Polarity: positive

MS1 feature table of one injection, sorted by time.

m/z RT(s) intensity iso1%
494.316 489 1.0e4 20
766.568 489 1.0e4 33
339.183 489 7.0e3 -
778.537 489 4.8e3 32
782.851 489 4.6e3 -
414.270 489 4.6e3 -
378.208 489 4.0e3 33
248.059 489 3.8e3 -
822.530 489 3.2e3 -
833.583 489 9.2e3 -
752.519 489 4.4e3 -
651.565 490 7.4e3 46
421.238 490 3.7e3 -
788.618 491 1.6e4 -
702.561 491 4.8e3 -
515.357 491 3.3e3 -
719.631 491 4.9e3 49
701.557 491 1.1e4 -
280.098 491 5.3e3 -
142.989 491 3.6e3 -
830.568 491 3.6e3 -
437.193 492 4.7e3 30
229.140 492 1.0e4 -
399.250 492 3.7e3 -
724.534 493 7.3e3 -
337.101 493 4.5e3 -
248.055 493 3.8e3 -
343.792 493 4.3e3 -
452.316 493 4.3e3 -
494.565 493 1.0e4 36
768.580 493 7.5e3 -
384.307 493 4.2e3 -
496.379 493 3.5e3 -
383.202 494 1.2e4 -
354.284 494 7.7e3 -
230.141 494 3.8e3 -
560.414 494 4.5e3 -
218.148 494 3.6e3 -
220.026 495 5.1e3 -
343.786 495 3.9e3 -
517.386 496 3.0e3 -
568.564 496 3.8e3 -
640.586 496 3.0e3 52
177.111 497 4.2e3 -
604.436 497 3.2e3 -
610.575 497 5.3e3 40
248.055 497 3.9e3 -
164.117 497 3.9e3 -
834.591 497 3.8e3 -
280.098 497 5.1e3 -
245.099 497 3.3e3 -
788.616 497 1.1e4 -
319.301 497 5.3e3 -
709.499 497 5.0e3 -
421.234 497 3.7e3 -
568.430 498 3.8e3 44
568.425 498 4.0e3 -
189.112 499 5.0e3 -
229.139 499 1.0e4 -
723.529 499 5.8e3 -
247.167 499 6.0e3 -
834.598 499 3.2e3 -
425.217 500 1.2e4 -
472.360 500 8.3e3 -
190.108 500 3.6e3 -
133.073 500 3.1e3 -
166.104 501 8.7e3 -
176.118 501 3.1e3 -
357.137 501 8.2e3 -
190.106 502 3.4e3 -
236.070 502 7.3e3 -
218.148 502 4.1e3 -
312.090 502 7.1e3 -
247.163 502 5.8e3 -
341.302 502 4.4e3 -
560.416 502 3.2e3 -
177.114 502 3.6e3 -
425.213 503 1.2e4 -
229.139 503 1.0e4 -
633.147 503 8.3e3 57
371.098 503 3.3e3 38
355.072 503 3.1e3 -
359.239 504 8.6e3 -
421.231 504 3.2e3 -
136.021 504 6.5e3 -
220.023 504 6.1e3 16
247.167 504 6.2e3 -
190.105 504 3.7e3 -
220.026 505 5.8e3 -
177.111 505 3.1e3 -
685.434 505 1.3e4 46
522.595 505 1.3e4 40
248.059 505 4.9e3 -
384.310 505 3.2e3 -
226.952 505 3.1e3 -
820.611 506 4.0e3 44
292.114 506 3.2e3 -
776.583 507 6.4e3 38
218.148 507 3.7e3 -
733.559 508 7.2e3 49
247.167 508 5.9e3 -
737.516 508 7.1e3 -
229.142 508 1.1e4 -
567.376 508 4.0e3 -
158.964 508 3.5e3 -
693.491 509 1.2e4 38
137.106 509 4.3e3 -
638.610 509 4.0e3 41
245.099 509 3.7e3 -
230.141 510 4.2e3 -
332.332 510 1.8e4 -
312.325 510 1.0e4 -
280.095 510 8.1e3 -
316.931 510 7.5e3 -
167.992 510 5.3e3 -
788.608 511 6.4e3 -
471.332 511 4.9e3 -
229.142 511 1.2e4 -
584.490 511 8.9e3 37
628.514 511 4.7e3 40
473.359 511 1.5e4 32
518.387 511 9.5e3 19
512.429 511 7.1e3 39
427.304 511 7.0e3 -
149.081 511 6.5e3 -
472.362 511 5.6e3 -
540.458 512 9.2e3 35
494.318 512 6.9e3 -
217.104 512 1.3e4 -
220.026 512 7.0e3 -
139.096 513 3.3e3 -
830.564 513 3.7e3 55
261.130 514 1.2e4 -
229.139 514 1.1e4 -
236.073 514 6.8e3 -
177.113 514 3.7e3 -
217.107 515 1.2e4 -
149.023 515 1.7e4 -
165.113 515 5.3e3 -
121.028 515 4.2e3 -
167.033 515 4.0e3 -
429.242 516 9.5e3 27
245.099 516 3.4e3 -
217.104 517 1.2e4 -
788.621 517 4.2e3 -
90.507 517 3.0e3 -
261.133 517 1.1e4 -
247.167 517 6.2e3 -
218.148 517 3.4e3 -
280.098 518 4.4e3 -
248.055 518 4.5e3 -
401.340 519 1.1e4 29
261.130 519 1.1e4 -
550.627 519 8.6e3 41
220.023 519 6.7e3 -
220.026 519 6.7e3 -
830.562 519 4.7e3 46
349.183 519 4.4e3 29
306.129 519 3.2e3 -
582.367 519 3.6e3 -
481.282 520 5.3e3 31
403.235 520 4.7e3 26
459.303 520 1.0e4 33
805.549 520 7.3e3 -
504.361 520 5.5e3 38
708.496 520 4.0e3 -
235.043 520 3.3e3 -
248.055 520 4.6e3 -
229.142 521 9.6e3 -
280.095 521 4.2e3 -
472.364 522 3.3e3 -
105.953 522 8.6e3 -
235.043 524 3.2e3 -
282.277 524 3.3e3 -
338.675 525 1.8e4 16
303.303 525 5.2e3 30
229.142 526 9.1e3 -
280.098 527 3.6e3 -
220.026 528 7.2e3 -
450.289 528 3.8e3 -
190.107 529 3.9e3 -
577.416 529 3.3e3 -
354.282 529 3.6e3 -
175.096 529 3.1e3 -
312.327 530 1.6e4 22
247.163 531 3.5e3 -
230.141 531 3.4e3 -
152.117 531 3.3e3 -
441.298 531 1.1e4 27
419.314 531 4.8e3 27
217.107 532 1.2e4 -
520.507 532 5.7e3 38
560.499 532 4.3e3 -
217.104 534 1.1e4 -
220.026 534 6.6e3 -
280.098 537 3.2e3 19
177.112 538 3.1e3 -
236.073 539 3.9e3 18
230.141 540 3.2e3 -
284.294 540 1.9e4 -
